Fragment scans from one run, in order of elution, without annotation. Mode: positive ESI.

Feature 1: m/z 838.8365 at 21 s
90.9771[0.46]
124.9784[0.03]
158.9638[0.69]
226.9511[1.00]
358.0024[0.06]
362.9235[0.17]
430.9145[0.08]
462.2678[0.04]
665.8427[0.05]
788.9890[0.03]

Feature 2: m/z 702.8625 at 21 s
90.9771[0.54]
91.9463[0.01]
126.9002[0.01]
129.9632[0.01]
158.9639[0.72]
226.9512[1.00]
294.9389[0.04]
358.1374[0.01]
362.9261[0.13]
430.9122[0.02]

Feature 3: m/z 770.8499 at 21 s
90.9771[0.52]
124.9385[0.02]
158.9639[0.58]
226.9512[1.00]
362.8826[0.02]
362.9250[0.14]
389.3010[0.02]
430.9097[0.03]
465.3267[0.02]
542.0533[0.02]
591.8481[0.02]

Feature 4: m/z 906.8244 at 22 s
90.9772[0.47]
158.9639[0.55]
226.9513[1.00]
226.9723[0.07]
362.9257[0.09]
430.9140[0.12]
894.7924[0.06]

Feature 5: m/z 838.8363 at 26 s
90.9771[0.51]
158.9640[0.67]
226.9511[1.00]
294.9393[0.03]
350.3886[0.02]
350.9821[0.02]
362.9254[0.17]
413.3922[0.02]
430.9129[0.10]
572.0992[0.03]
595.6940[0.02]
709.6486[0.02]
726.3604[0.03]
799.1717[0.03]

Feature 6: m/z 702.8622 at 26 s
90.9771[0.54]
158.9639[0.65]
226.9512[1.00]
294.9377[0.01]
362.9258[0.10]
430.9128[0.02]

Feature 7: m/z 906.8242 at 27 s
90.9771[0.52]
107.0479[0.03]
158.9639[0.56]
214.1127[0.03]
226.9512[1.00]
362.9263[0.11]
376.8366[0.03]
430.9155[0.08]
459.4655[0.04]
690.3503[0.04]

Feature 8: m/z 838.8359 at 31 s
90.9771[0.50]
158.9639[0.64]
195.7854[0.02]
226.9512[1.00]
294.9385[0.03]
344.3708[0.02]
362.9254[0.17]
430.9127[0.11]

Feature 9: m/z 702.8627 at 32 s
90.9771[0.61]
158.9640[0.75]
226.9513[1.00]
294.9407[0.04]
362.9266[0.12]
430.9121[0.03]

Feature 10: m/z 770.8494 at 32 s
90.9133[0.01]
90.9771[0.54]
113.0089[0.01]
158.9639[0.66]
226.9512[1.00]
294.9393[0.03]
362.9258[0.11]
430.9136[0.06]
669.8137[0.02]

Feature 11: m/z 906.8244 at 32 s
90.9770[0.46]
158.9639[0.73]
226.9514[1.00]
362.9261[0.15]
409.6782[0.04]
430.9125[0.11]
494.4560[0.04]
524.4325[0.04]
749.9522[0.04]

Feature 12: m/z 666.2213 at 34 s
190.0864[0.02]
202.0861[0.04]
232.0971[0.13]
234.1122[1.00]
248.0923[0.02]
252.1221[0.04]
311.2926[0.03]
346.7423[0.02]
393.0777[0.02]
442.1866[0.04]
456.1650[0.03]
609.7151[0.02]
616.1757[0.02]
666.2160[0.14]

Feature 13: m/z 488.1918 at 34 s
87.9774[0.04]
188.0704[0.07]
218.0808[0.10]
219.0883[0.05]
232.0965[1.00]
233.1045[0.08]
234.1120[0.34]
249.0993[0.07]
250.1069[0.12]
280.1178[0.06]
396.1446[0.06]
424.1381[0.25]
456.1643[0.13]
488.1923[0.55]

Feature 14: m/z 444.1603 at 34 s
176.1076[0.06]
178.0869[0.06]
206.0809[0.71]
232.0966[0.19]
233.1042[0.12]
234.1118[0.19]
236.0914[0.26]
237.1006[0.06]
238.1069[1.00]
264.1228[0.12]
366.1345[0.06]
398.1586[0.34]
412.1325[0.16]
444.1607[0.76]

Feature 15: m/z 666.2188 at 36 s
104.1071[0.04]
115.9786[0.04]
154.9865[0.03]
177.0561[0.04]
232.0967[0.09]
234.1122[1.00]
250.9341[0.04]
442.1868[0.13]
458.1800[0.04]
641.2819[0.04]
666.2162[0.12]

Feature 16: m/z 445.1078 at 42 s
120.9665[0.13]
122.9244[0.11]
124.9229[0.09]
150.9768[0.07]
191.0702[0.06]
231.0630[0.07]
234.1127[0.10]
235.1161[0.17]
236.0966[0.08]
237.0733[0.06]
265.0310[0.10]
381.0930[0.10]
413.1240[0.50]
445.1069[1.00]

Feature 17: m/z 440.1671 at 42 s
199.0353[0.23]
200.0395[0.17]
202.0839[0.26]
218.0811[0.33]
231.0628[0.38]
232.0654[0.33]
232.0967[0.76]
233.1044[0.28]
234.1124[1.00]
277.0884[0.20]
278.0905[0.26]
394.1316[0.24]
408.1404[0.22]
422.0715[0.47]

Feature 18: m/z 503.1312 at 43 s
191.0700[0.06]
199.0366[0.07]
203.0674[0.06]
231.0628[0.09]
245.0215[0.05]
247.0362[1.00]
263.0304[0.29]
279.0630[0.08]
295.0555[0.13]
421.0886[0.06]
439.0951[0.24]
453.1163[0.14]
471.1248[0.72]
485.1321[0.07]

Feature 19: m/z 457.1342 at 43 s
149.0595[0.01]
171.0412[0.02]
173.0576[0.01]
177.0547[0.02]
199.0363[0.47]
203.0675[0.10]
213.0520[0.09]
218.0340[0.05]
219.0414[0.02]
231.0624[1.00]
249.0729[0.49]
393.0718[0.01]
397.1012[0.02]
425.0989[0.07]

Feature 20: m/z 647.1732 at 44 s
191.0703[0.10]
219.0262[0.05]
231.0627[0.05]
245.0212[0.10]
245.0781[0.04]
261.0518[1.00]
407.0938[0.05]
409.0876[0.24]
435.0821[0.12]
439.1103[0.12]
467.1095[0.75]
587.1561[0.04]
615.1473[0.17]
647.1743[0.33]

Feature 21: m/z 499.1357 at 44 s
213.0525[0.02]
214.0022[0.02]
217.0828[0.05]
229.0458[0.01]
231.0616[0.01]
245.0209[0.06]
245.0777[0.11]
261.0518[1.00]
407.0879[0.09]
411.1185[0.04]
435.0833[0.14]
439.1143[0.19]
467.1096[0.61]
499.1351[0.62]

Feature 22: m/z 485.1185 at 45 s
217.0837[0.09]
245.0207[0.87]
245.0775[0.32]
246.0796[0.19]
247.0363[0.20]
247.0830[0.15]
261.0518[1.00]
389.0417[0.14]
421.0669[0.47]
435.0823[0.11]
439.1140[0.13]
453.0914[0.58]
467.1093[0.56]
485.1151[0.51]

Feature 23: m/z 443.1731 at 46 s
161.0594[0.05]
189.0544[0.25]
191.0701[0.06]
199.0364[0.05]
221.0805[0.14]
231.0624[0.15]
235.0938[1.00]
295.0959[0.05]
319.0956[0.05]
324.0983[0.05]
347.0909[0.05]
352.0936[0.12]
383.1122[0.05]
443.1687[0.32]

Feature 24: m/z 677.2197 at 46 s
191.0698[0.11]
197.0210[0.16]
198.0287[0.11]
199.0364[0.13]
213.0521[0.20]
217.0833[0.33]
229.0469[0.51]
231.0626[0.26]
245.0781[1.00]
373.0679[0.10]
405.0940[0.13]
437.1205[0.26]
451.1360[0.24]
469.1475[0.26]

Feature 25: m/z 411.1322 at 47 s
129.0334[0.03]
159.0440[0.08]
189.0545[1.00]
191.0701[0.20]
199.0364[0.17]
203.0523[0.17]
203.0686[0.06]
206.0572[0.03]
213.0520[0.03]
231.0625[0.40]
319.0960[0.04]
347.0909[0.05]
379.1191[0.03]
411.1289[0.09]

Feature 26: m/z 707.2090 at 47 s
159.0441[0.22]
191.0700[0.77]
213.0526[0.22]
217.0831[0.31]
245.0205[0.35]
245.0779[1.00]
247.0579[0.44]
261.0517[0.75]
451.1357[0.31]
467.1111[0.32]
469.1261[0.43]
483.1624[0.33]
499.1372[0.20]
707.2017[0.20]

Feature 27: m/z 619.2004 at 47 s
159.0439[0.20]
177.0540[0.06]
189.0545[0.36]
191.0702[0.50]
199.0366[0.31]
203.0523[0.38]
203.0691[0.06]
205.0496[0.05]
207.0651[0.12]
213.0513[0.07]
231.0626[1.00]
335.0883[0.05]
411.1261[0.47]
619.1984[0.05]

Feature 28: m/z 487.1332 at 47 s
177.0550[0.11]
189.0547[0.36]
191.0702[0.32]
231.0624[0.24]
247.0366[1.00]
248.0404[0.21]
249.0350[0.99]
251.0316[0.12]
267.0626[0.13]
281.0413[0.13]
281.0641[0.11]
397.1280[0.16]
457.0985[0.11]
471.1158[0.19]

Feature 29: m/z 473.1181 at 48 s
189.1275[0.08]
191.0700[0.05]
199.0364[0.09]
200.0394[0.03]
201.0413[0.04]
207.1378[0.11]
231.0627[0.18]
232.0660[0.07]
233.0679[0.09]
235.0564[0.04]
235.1154[0.03]
247.0366[1.00]
251.0892[0.07]
265.0468[0.36]

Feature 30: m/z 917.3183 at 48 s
199.0363[0.33]
213.0519[0.13]
217.0833[0.14]
229.0470[0.19]
231.0626[1.00]
245.0781[0.47]
249.0730[0.14]
263.0883[0.08]
405.0934[0.04]
437.1202[0.10]
451.1356[0.33]
469.1465[0.20]
471.1612[0.14]
483.1624[0.07]

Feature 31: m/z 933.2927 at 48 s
104.1071[0.14]
199.0360[0.13]
231.0625[0.31]
245.0207[0.19]
245.0784[0.15]
247.0366[1.00]
261.0522[0.33]
265.0474[0.09]
279.0629[0.13]
453.0940[0.15]
467.1101[0.38]
485.1173[0.30]
487.1346[0.31]
499.1365[0.08]

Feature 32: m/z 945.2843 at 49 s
104.1071[0.11]
231.0629[0.11]
245.0204[0.39]
245.0779[0.13]
247.0370[0.20]
261.0521[0.50]
421.0676[0.19]
435.0826[0.09]
439.1135[0.08]
453.0952[0.53]
467.1109[1.00]
483.1620[0.09]
485.1184[0.46]
499.1370[0.41]

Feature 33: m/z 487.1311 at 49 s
85.0289[0.08]
91.0399[0.04]
127.0396[0.03]
145.0499[0.03]
231.0641[0.03]
247.0371[1.00]
261.0536[0.04]
262.0564[0.03]
263.0504[0.12]
279.0622[0.13]
423.0663[0.05]
455.0952[0.05]
469.1107[0.11]
487.1280[0.07]

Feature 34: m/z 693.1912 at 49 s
104.1073[0.18]
191.0700[0.22]
229.0470[0.12]
245.0208[0.64]
245.0776[0.28]
247.0361[0.45]
261.0519[1.00]
389.0401[0.10]
421.0680[0.33]
435.0846[0.14]
439.1159[0.14]
453.0937[0.63]
467.1096[0.64]
485.1192[0.67]

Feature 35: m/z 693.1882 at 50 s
104.1072[0.11]
191.0702[0.17]
217.0832[0.10]
229.0468[0.10]
245.0208[0.48]
245.0775[0.21]
247.0365[0.29]
261.0520[1.00]
421.0672[0.30]
435.0834[0.08]
439.1186[0.10]
453.0934[0.56]
467.1096[0.59]
485.1196[0.52]

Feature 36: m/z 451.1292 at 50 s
189.0536[0.01]
191.0703[0.03]
197.0205[0.03]
198.0284[0.02]
213.0520[0.22]
217.0834[0.36]
229.0472[0.06]
245.0782[1.00]
271.0342[0.02]
391.1160[0.04]
395.1457[0.02]
419.1100[0.03]
423.1400[0.05]
451.1313[0.07]

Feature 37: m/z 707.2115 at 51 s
159.0438[0.17]
191.0701[0.81]
217.0836[0.19]
245.0207[0.46]
245.0779[0.58]
247.0363[0.30]
261.0519[1.00]
421.0674[0.14]
435.0824[0.36]
453.0937[0.31]
467.1101[0.52]
485.1215[0.17]
499.1360[0.47]
707.2010[0.12]

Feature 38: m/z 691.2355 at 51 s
159.0431[0.06]
191.0700[0.33]
197.0206[0.14]
199.0366[0.08]
213.0517[0.23]
217.0834[0.35]
229.0469[0.39]
231.0624[0.17]
245.0780[1.00]
395.1458[0.06]
419.1099[0.13]
437.1190[0.10]
451.1363[0.23]
483.1617[0.18]

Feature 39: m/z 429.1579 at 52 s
131.0491[0.06]
159.0439[0.41]
161.0595[0.07]
175.0387[0.06]
189.0545[0.36]
190.0623[0.26]
191.0701[1.00]
193.0857[0.05]
221.0804[0.28]
319.0958[0.04]
337.1063[0.05]
347.0910[0.07]
365.1016[0.18]
397.1278[0.22]

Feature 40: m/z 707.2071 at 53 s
159.0435[0.13]
191.0701[0.55]
217.0838[0.08]
245.0214[0.27]
245.0775[0.25]
247.0370[0.10]
261.0519[1.00]
435.0826[0.21]
439.1133[0.16]
453.0934[0.29]
467.1094[0.65]
469.1281[0.09]
485.1199[0.12]
499.1353[0.43]

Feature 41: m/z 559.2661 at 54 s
84.0783[0.04]
85.1222[0.04]
174.9382[0.09]
191.0703[0.12]
216.9483[1.00]
247.0364[0.84]
247.0617[0.08]
263.0305[0.07]
309.9878[0.05]
344.7149[0.05]
351.1920[0.73]
491.5243[0.05]

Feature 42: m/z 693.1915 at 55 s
104.1076[0.08]
191.0707[0.14]
216.9481[0.11]
231.0637[0.10]
245.0208[0.97]
245.0773[0.10]
247.0363[0.30]
261.0522[0.31]
389.0408[0.08]
421.0687[0.41]
435.0851[0.10]
453.0944[1.00]
467.1081[0.35]
485.1220[0.36]

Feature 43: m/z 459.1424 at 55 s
193.1590[0.06]
199.0370[0.03]
219.0648[0.07]
231.0627[0.06]
232.9213[0.03]
234.1119[0.51]
235.0933[0.08]
235.1153[0.55]
247.0366[0.39]
251.0675[1.00]
251.0890[0.10]
351.1226[0.05]
427.1117[0.10]
459.1410[0.65]

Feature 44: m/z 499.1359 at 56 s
245.0204[0.05]
261.0519[1.00]
407.0883[0.05]
411.1189[0.02]
435.0828[0.08]
439.1146[0.12]
467.1096[0.57]
499.1359[0.17]

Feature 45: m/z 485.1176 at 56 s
191.0698[0.11]
217.0833[0.17]
245.0209[0.66]
245.0778[0.39]
246.0813[0.32]
247.0368[0.15]
247.0831[0.28]
261.0519[1.00]
421.0676[0.32]
439.1143[0.11]
453.0910[0.38]
453.1421[0.14]
467.1097[0.56]
485.1159[0.43]

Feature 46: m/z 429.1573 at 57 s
131.0490[0.06]
159.0439[0.41]
161.0596[0.08]
175.0386[0.06]
189.0544[0.35]
190.0622[0.23]
191.0700[1.00]
193.0857[0.06]
207.0645[0.04]
221.0803[0.24]
305.0807[0.04]
347.0911[0.07]
365.1014[0.18]
397.1277[0.20]

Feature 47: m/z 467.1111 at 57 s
211.0368[0.03]
217.0838[0.03]
228.0403[0.05]
231.0633[0.04]
245.0212[0.07]
245.0777[0.18]
261.0520[1.00]
287.0094[0.04]
403.0798[0.05]
407.1108[0.09]
411.1257[0.03]
435.0903[0.06]
439.1165[0.07]
467.1081[0.19]

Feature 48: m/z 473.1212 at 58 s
151.0743[0.05]
189.1278[0.13]
199.0364[0.15]
207.1375[0.19]
231.0624[0.29]
232.0652[0.08]
233.0678[0.09]
234.1119[0.13]
235.1167[0.12]
247.0362[1.00]
247.0578[0.10]
265.0464[0.38]
265.0698[0.05]
473.1170[0.06]

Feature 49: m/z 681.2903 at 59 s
204.2248[0.05]
213.0518[0.22]
217.0833[0.43]
229.0472[0.06]
245.0780[1.00]
253.1407[0.20]
415.2080[0.47]
419.1084[0.12]
443.2040[0.63]
451.1362[0.42]
553.1951[0.05]
621.2679[0.06]
649.2549[0.14]
674.8741[0.05]

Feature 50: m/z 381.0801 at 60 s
81.0706[0.04]
140.8517[0.04]
158.9639[0.35]
159.0446[0.11]
191.0704[0.20]
200.9745[1.00]
203.0709[0.18]
231.0631[0.09]
246.9214[0.05]
289.0870[0.07]
321.1122[0.11]
326.2549[0.04]
349.1059[0.22]
381.0787[0.71]

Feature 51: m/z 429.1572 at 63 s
131.0490[0.05]
159.0439[0.38]
161.0598[0.08]
175.0388[0.06]
189.0544[0.34]
190.0621[0.25]
191.0701[1.00]
193.0860[0.05]
221.0803[0.25]
305.0800[0.04]
337.1057[0.04]
347.0909[0.07]
365.1014[0.20]
397.1278[0.21]

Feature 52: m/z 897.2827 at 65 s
85.0292[0.05]
122.0874[0.04]
199.0361[0.04]
228.8103[0.04]
365.1042[0.12]
393.1196[0.05]
407.1065[0.06]
509.1452[0.05]
523.8543[0.04]
527.1570[1.00]
673.1310[0.04]
689.2097[0.40]

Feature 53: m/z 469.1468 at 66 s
197.0208[0.25]
198.0284[0.17]
199.0363[0.13]
213.0520[0.19]
217.0834[0.33]
229.0468[0.88]
231.0622[0.18]
245.0780[1.00]
373.0680[0.15]
391.1139[0.08]
405.0932[0.19]
437.1198[0.31]
451.1358[0.30]
469.1455[0.23]

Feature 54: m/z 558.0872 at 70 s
173.9609[0.23]
174.9687[0.23]
185.9604[0.34]
186.9685[0.70]
198.9685[0.17]
203.9711[0.32]
216.9789[0.26]
275.9922[0.25]
277.0003[0.45]
289.0009[0.15]
337.0215[0.22]
379.0315[1.00]
397.0430[0.31]
439.0528[0.80]

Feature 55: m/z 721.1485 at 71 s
88.0814[0.05]
132.1354[0.07]
186.9686[0.31]
216.9786[0.15]
277.0002[0.32]
337.0228[0.11]
379.0312[0.58]
397.0418[0.21]
439.0529[1.00]
499.0750[0.16]

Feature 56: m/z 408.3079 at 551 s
81.0190[0.94]
94.0265[0.27]
108.0425[0.10]
136.0734[0.13]
150.0888[0.16]
164.1045[0.22]
178.1204[0.19]
192.1359[0.14]
206.1514[0.19]
221.1742[0.22]
248.1630[0.10]
250.1770[1.00]
266.1727[0.17]
309.7615[0.07]

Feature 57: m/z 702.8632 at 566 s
90.9771[0.55]
158.9639[0.66]
208.1463[0.03]
211.8078[0.03]
226.9512[1.00]
309.7578[0.04]
362.9264[0.12]
518.5554[0.03]

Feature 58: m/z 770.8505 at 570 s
90.9771[0.62]
158.9637[0.70]
206.2608[0.05]
226.9512[1.00]
226.9724[0.08]
309.7682[0.07]
362.9266[0.16]
628.3998[0.04]
761.1158[0.05]

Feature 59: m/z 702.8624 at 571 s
90.9770[0.65]
130.1632[0.02]
158.9639[0.81]
226.9513[1.00]
240.2567[0.03]
294.9408[0.03]
303.7474[0.02]
362.9245[0.12]
430.9123[0.03]
640.1517[0.02]

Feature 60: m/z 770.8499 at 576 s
90.9770[0.51]
158.9638[0.73]
226.9511[1.00]
244.1052[0.03]
362.9264[0.11]
430.9099[0.07]
523.8176[0.03]
745.0439[0.03]

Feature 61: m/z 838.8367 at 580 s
90.9771[0.50]
158.9639[0.66]
226.9511[1.00]
294.9391[0.04]
309.8050[0.04]
362.9248[0.19]
379.4600[0.03]
430.9149[0.09]

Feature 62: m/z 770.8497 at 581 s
90.9771[0.52]
158.9639[0.60]
159.8948[0.02]
226.9511[1.00]
244.2845[0.02]
289.9094[0.02]
291.9965[0.02]
362.9264[0.11]
430.9138[0.04]
484.2176[0.02]

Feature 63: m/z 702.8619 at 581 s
75.0933[0.01]
90.9770[0.57]
158.9639[0.69]
199.8251[0.01]
226.9511[1.00]
294.9389[0.03]
309.7881[0.01]
362.9257[0.13]
430.9132[0.01]

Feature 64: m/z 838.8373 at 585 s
90.9771[0.51]
100.9069[0.02]
112.8764[0.02]
158.9640[0.68]
226.9285[0.05]
226.9512[1.00]
248.9898[0.02]
294.9388[0.04]
309.7846[0.03]
362.9247[0.16]
430.9133[0.05]
628.0718[0.02]
805.6440[0.02]

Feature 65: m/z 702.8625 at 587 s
90.9770[0.55]
158.9639[0.64]
226.9511[1.00]
294.9391[0.03]
309.7726[0.01]
362.9257[0.12]
430.9119[0.02]

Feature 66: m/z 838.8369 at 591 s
90.9771[0.50]
158.9640[0.65]
163.8248[0.02]
223.8181[0.02]
226.9511[1.00]
256.1727[0.02]
294.9377[0.03]
339.1303[0.03]
362.9255[0.15]
430.9132[0.11]
603.7476[0.02]

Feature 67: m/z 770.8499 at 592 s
90.9770[0.46]
158.9639[0.57]
193.8748[0.02]
201.2555[0.01]
226.9512[1.00]
337.7450[0.01]
362.9260[0.12]
430.9129[0.05]
636.0585[0.02]

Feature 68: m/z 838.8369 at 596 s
90.9771[0.52]
158.9639[0.61]
226.9513[1.00]
294.9371[0.03]
362.9258[0.16]
430.9139[0.09]
466.5454[0.02]
495.2408[0.02]
613.7850[0.02]
722.9263[0.02]

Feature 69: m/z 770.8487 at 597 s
90.9771[0.57]
158.9640[0.68]
226.9513[1.00]
294.9375[0.03]
362.9264[0.15]
400.1917[0.02]
430.9128[0.06]
744.4869[0.02]

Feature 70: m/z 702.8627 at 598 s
90.9771[0.59]
158.9640[0.72]
226.9513[1.00]
294.9392[0.03]
362.9260[0.15]
430.9131[0.02]

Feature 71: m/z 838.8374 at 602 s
90.9771[0.48]
103.9948[0.02]
129.9148[0.02]
158.9132[0.02]
158.9639[0.69]
226.9513[1.00]
286.9435[0.02]
294.9385[0.03]
362.9263[0.19]
430.9143[0.10]
747.6406[0.02]

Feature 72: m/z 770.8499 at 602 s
90.9771[0.52]
158.9640[0.65]
226.9513[1.00]
233.9571[0.01]
294.9376[0.04]
296.1736[0.02]
362.9255[0.12]
430.9137[0.07]
432.4616[0.02]
436.2666[0.02]
556.9794[0.02]
619.8995[0.02]

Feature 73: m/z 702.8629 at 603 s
90.9771[0.50]
158.9640[0.65]
226.9512[1.00]
294.9379[0.03]
362.9259[0.13]
430.9103[0.02]

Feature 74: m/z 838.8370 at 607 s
77.9975[0.02]
90.9771[0.48]
148.1286[0.02]
158.9639[0.64]
221.9653[0.02]
222.9313[0.02]
226.9512[1.00]
294.9382[0.03]
309.7289[0.03]
362.9253[0.15]
430.9109[0.10]
620.9450[0.02]
778.6414[0.02]

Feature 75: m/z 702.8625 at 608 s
90.9771[0.51]
158.9639[0.67]
226.9512[1.00]
285.0106[0.01]
294.9387[0.02]
356.0712[0.01]
362.9251[0.12]
430.9114[0.02]

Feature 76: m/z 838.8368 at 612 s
90.9086[0.02]
90.9771[0.46]
158.9640[0.65]
187.0819[0.02]
225.9426[0.02]
226.9512[1.00]
332.9795[0.02]
352.8852[0.02]
362.9266[0.13]
430.8635[0.02]
430.9097[0.09]
512.5168[0.02]
549.8181[0.02]
604.0113[0.02]

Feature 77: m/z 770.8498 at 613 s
90.9771[0.49]
158.9639[0.66]
226.9513[1.00]
294.9404[0.02]
362.9262[0.14]
370.9691[0.02]
384.7723[0.01]
430.9129[0.06]
543.8900[0.01]
609.0718[0.02]

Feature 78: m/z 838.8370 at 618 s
75.0918[0.02]
90.9770[0.44]
158.9639[0.65]
226.9513[1.00]
294.9384[0.03]
362.9254[0.22]
430.9168[0.09]
546.1976[0.02]

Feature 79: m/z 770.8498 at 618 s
90.9770[0.49]
158.9639[0.66]
175.1764[0.01]
206.2324[0.01]
226.9512[1.00]
231.0623[0.01]
294.9370[0.03]
362.9257[0.14]
374.2782[0.02]
430.9130[0.05]

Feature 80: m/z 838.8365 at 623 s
84.0785[0.02]
90.9771[0.51]
158.9638[0.73]
226.7657[0.02]
226.9512[1.00]
349.4084[0.02]
362.9261[0.20]
389.6782[0.03]
430.9135[0.10]
805.7593[0.03]

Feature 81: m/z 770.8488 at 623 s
90.9770[0.54]
158.9639[0.73]
226.9510[1.00]
294.9395[0.02]
297.9218[0.02]
309.7180[0.02]
362.9259[0.19]
430.9127[0.04]
461.1364[0.02]

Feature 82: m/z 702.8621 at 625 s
90.9770[0.50]
158.9640[0.61]
226.9512[1.00]
294.9380[0.02]
362.9263[0.12]
430.9125[0.03]

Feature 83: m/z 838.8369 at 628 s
90.9770[0.49]
158.9639[0.64]
165.1330[0.02]
221.9310[0.02]
226.9512[1.00]
294.9394[0.03]
296.3152[0.03]
309.7230[0.03]
362.9259[0.23]
430.9130[0.09]
434.2156[0.02]
626.3275[0.02]

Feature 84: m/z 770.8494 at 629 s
90.9770[0.53]
158.9639[0.68]
226.9512[1.00]
294.9364[0.03]
350.2433[0.02]
362.9261[0.15]
422.6904[0.02]
430.9123[0.05]
505.6002[0.02]
548.6203[0.02]
691.4352[0.02]

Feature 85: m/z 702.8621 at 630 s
90.9771[0.54]
158.9639[0.65]
226.9512[1.00]
294.9395[0.03]
362.9257[0.12]
430.9153[0.02]

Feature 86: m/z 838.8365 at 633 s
90.9771[0.44]
151.1673[0.02]
158.9640[0.61]
214.8011[0.02]
226.9512[1.00]
321.2992[0.03]
362.9258[0.16]
430.9117[0.13]
479.9312[0.02]
524.8677[0.03]
609.0128[0.02]
630.8737[0.03]

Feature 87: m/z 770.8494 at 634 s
90.9771[0.49]
120.1205[0.02]
158.9640[0.64]
226.9512[1.00]
276.7270[0.02]
294.9385[0.02]
301.2066[0.02]
309.7197[0.02]
324.0743[0.02]
362.9243[0.13]
430.9150[0.04]
594.6623[0.02]
610.2106[0.02]
655.0187[0.02]

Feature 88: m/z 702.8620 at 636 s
90.9771[0.54]
158.9639[0.65]
165.0845[0.01]
226.9512[1.00]
294.9383[0.04]
309.7500[0.01]
362.9261[0.12]
380.3112[0.01]
430.9091[0.01]
556.6911[0.01]

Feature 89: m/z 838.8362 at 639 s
75.9725[0.02]
90.9771[0.48]
92.9008[0.02]
158.9639[0.60]
226.9512[1.00]
252.8268[0.02]
362.9254[0.16]
413.7804[0.03]
430.9131[0.08]
562.6229[0.03]

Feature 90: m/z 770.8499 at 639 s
90.9771[0.55]
107.8822[0.02]
158.9639[0.69]
226.9514[1.00]
229.2344[0.02]
362.9267[0.13]
385.4115[0.02]
430.9155[0.05]
435.9882[0.02]
479.9832[0.02]

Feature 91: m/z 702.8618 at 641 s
90.9771[0.56]
158.9639[0.66]
204.0600[0.01]
226.9511[1.00]
234.1689[0.01]
294.9386[0.03]
309.7414[0.02]
362.9257[0.12]
430.9154[0.03]

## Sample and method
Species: Stachytarpheta cayennensis
Mass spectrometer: Q Exactive
Preparation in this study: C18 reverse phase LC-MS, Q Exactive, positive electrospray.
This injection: latitude and longitude as deposited: 21.59 N, 157.96 W; method: C18 reverse phase, positive mode, Q Exactive; extract: methanol-water (4:1); material: plant
Data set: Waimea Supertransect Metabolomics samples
